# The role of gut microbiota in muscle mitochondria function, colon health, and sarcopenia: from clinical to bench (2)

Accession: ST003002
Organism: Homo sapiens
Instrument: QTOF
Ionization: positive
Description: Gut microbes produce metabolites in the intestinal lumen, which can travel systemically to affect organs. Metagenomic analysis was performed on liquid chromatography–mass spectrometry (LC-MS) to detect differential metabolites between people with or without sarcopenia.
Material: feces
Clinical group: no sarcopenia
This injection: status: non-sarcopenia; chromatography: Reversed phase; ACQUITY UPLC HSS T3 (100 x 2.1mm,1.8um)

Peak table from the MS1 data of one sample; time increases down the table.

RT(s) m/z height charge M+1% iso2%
318 261.101 3.5e2 - - -
319 377.279 1.1e3 - - -
319 167.038 1.1e3 - - -
319 208.064 1.1e3 - - -
319 325.027 8.4e2 - - -
319 173.055 5.9e2 - - -
319 331.044 5.0e2 - - -
319 529.889 3.0e2 - - -
320 338.232 5.3e2 - - -
321 195.039 5.5e2 - - -
321 222.147 5.3e2 - - -
321 94.041 5.1e2 - - -
321 402.284 6.1e2 - - -
321 408.289 3.4e2 - - -
322 95.049 3.1e2 - - -
322 200.164 1.0e3 - - -
322 337.160 2.8e2 - - -
323 373.273 4.2e2 - - -
323 202.216 3.9e2 - - -
323 193.121 3.3e2 - - -
323 181.123 2.7e2 - - -
323 100.077 3.3e2 - - -
324 296.125 6.9e2 - - -
324 141.091 3.1e2 - - -
325 216.196 7.9e2 - - -
325 367.209 4.4e2 - - -
325 298.141 4.0e2 - - -
325 99.044 2.9e2 - - -
325 107.967 4.3e2 - - -
326 383.203 3.2e2 - - -
326 269.174 3.0e2 - - -
327 307.094 2.8e2 - - -
329 267.196 8.2e2 - - -
329 255.158 5.4e2 - - -
329 193.121 3.0e2 - - -
330 309.167 3.7e2 - - -
330 259.122 4.3e2 - - -
331 383.160 5.7e2 - - -
331 383.203 3.2e2 - - -
331 95.049 3.0e2 - - -
331 360.237 5.1e2 - - -
331 347.161 4.9e2 - - -
331 315.133 4.7e2 - - -
331 369.141 4.3e2 - - -
332 272.128 4.1e2 - - -
332 378.248 3.6e2 - - -
332 307.189 7.4e2 - - -
332 247.169 3.8e2 - - -
333 249.146 7.1e2 - - -
333 251.125 4.6e2 - - -
334 240.987 3.5e2 - - -
334 99.980 3.2e2 - - -
335 241.105 5.1e2 - - -
336 127.075 3.3e2 - - -
336 319.228 4.0e2 - - -
337 377.230 7.7e2 - - -
338 130.024 9.1e2 - - -
338 111.000 7.6e2 - - -
338 363.155 5.0e2 - - -
338 251.013 4.2e2 - - -
338 93.058 4.2e2 - - -
338 113.060 3.2e2 - - -
338 157.974 2.5e2 - - -
338 279.157 6.7e2 - - -
338 95.049 3.1e2 - - -
339 187.064 3.1e2 - - -
339 263.162 3.1e2 - - -
339 351.214 3.5e2 - - -
340 396.325 6.3e2 - - -
342 295.188 3.2e2 - - -
343 205.105 4.2e2 - - -
344 365.316 5.5e2 - - -
344 207.138 3.1e2 - - -
344 220.094 5.2e2 - - -
345 335.159 7.5e2 - - -
345 239.164 6.2e2 - - -
345 381.261 5.9e2 - - -
345 315.134 4.2e2 - - -
345 365.171 8.8e2 - - -
345 431.276 7.7e2 - - -
345 447.248 5.1e2 - - -
345 347.160 4.2e2 - - -
346 359.326 3.7e2 - - -
347 435.259 6.0e2 - - -
347 379.246 4.6e2 - - -
347 311.221 2.4e2 - - -
347 227.164 1.0e3 - - -
347 209.154 9.2e2 - - -
347 225.185 4.4e2 - - -
347 345.181 4.3e2 - - -
347 198.185 4.0e2 - - -
347 378.248 3.7e2 - - -
347 353.230 2.8e2 - - -
347 309.167 2.5e2 - - -
347 336.236 2.5e2 - - -
348 300.217 5.2e2 - - -
348 295.020 4.9e2 - - -
348 328.247 2.8e2 - - -
349 407.279 5.8e2 - - -
349 253.142 3.3e2 - - -
349 329.150 8.1e2 - - -
349 429.260 6.4e2 - - -
349 381.309 2.7e2 - - -
350 363.155 1.0e3 - - -
350 330.156 5.1e2 - - -
350 127.075 3.3e2 - - -
350 85.064 3.0e2 - - -
351 333.145 7.0e2 - - -
352 318.227 6.1e2 - - -
353 349.198 6.2e2 - - -
353 295.152 3.2e2 - - -
353 353.230 9.5e2 - - -
354 529.889 4.1e2 - - -
354 237.148 2.6e2 - - -
355 265.179 1.1e3 - - -
355 323.183 8.4e2 - - -
355 332.171 4.9e2 - - -
355 311.221 3.3e2 - - -
355 305.172 8.6e2 - - -
355 283.190 6.1e2 - - -
355 235.131 3.5e2 - - -
355 157.974 2.7e2 - - -
356 367.165 9.3e2 - - -
356 207.158 3.3e2 - - -
357 187.064 3.6e2 - - -
359 104.993 7.1e2 - - -
359 332.171 4.4e2 - - -
359 253.180 3.9e2 - - -
359 247.169 3.1e2 - - -
359 295.151 2.3e2 - - -
360 236.162 2.8e2 - - -
361 214.180 5.1e2 - - -
362 273.123 6.7e2 - - -
362 383.203 3.5e2 - - -
362 275.089 2.9e2 - - -
363 397.227 1.0e3 1 37 -
363 107.967 4.2e2 - - -
363 293.172 4.5e2 - - -
363 313.161 4.2e2 - - -
363 127.075 2.8e2 - - -
364 274.145 5.8e2 - - -
364 338.967 7.0e2 - - -
365 329.149 1.0e3 1 37 -
365 341.193 3.5e2 - - -
367 333.203 5.7e2 - - -
367 265.140 2.6e2 - - -
367 130.159 3.7e2 - - -
367 240.987 3.3e2 - - -
368 341.193 3.6e2 - - -
368 346.258 3.5e2 - - -
369 334.184 7.4e2 - - -
369 378.249 4.5e2 - - -
370 591.317 9.3e2 1 34 -
370 385.343 6.2e2 - - -
370 300.159 6.1e2 - - -
370 94.041 5.0e2 - - -
370 311.221 4.4e2 - - -
370 426.321 6.5e2 - - -
370 241.179 5.7e2 - - -
370 344.242 3.5e2 - - -
371 394.343 1.0e3 - - -
371 799.569 8.3e2 - - -
371 447.249 4.0e2 - - -
371 355.262 6.4e2 - - -
371 298.144 5.4e2 - - -
372 301.155 1.1e3 - - -
373 345.180 5.2e2 - - -
373 145.123 6.1e2 - - -
374 385.113 4.6e2 - - -
375 335.219 8.1e2 - - -
376 250.112 7.1e2 - - -
379 424.305 1.0e3 - - -
380 591.315 3.8e2 - - -
381 371.257 5.7e2 - - -
381 353.247 7.8e2 - - -
381 589.300 7.1e2 - - -
381 920.506 6.9e2 - - -
381 256.263 6.0e2 - - -
381 445.234 4.5e2 - - -
384 107.070 3.9e2 - - -
386 360.237 3.4e2 - - -
386 157.974 3.1e2 - - -
386 360.087 3.6e2 - - -
386 334.294 3.0e2 - - -
387 347.183 3.8e2 - - -
387 187.064 2.5e2 - - -
388 290.269 6.7e2 - - -
388 261.101 2.8e2 - - -
388 283.189 2.8e2 - - -
389 241.179 5.9e2 - - -
390 293.172 3.2e2 - - -
390 209.154 2.7e2 - - -
391 227.164 3.1e2 - - -
392 272.258 3.8e2 - - -
393 263.162 6.1e2 - - -
393 130.159 4.1e2 - - -
394 456.332 3.8e2 - - -
395 353.230 5.0e2 - - -
396 283.190 3.7e2 - - -
397 186.118 2.8e2 - - -
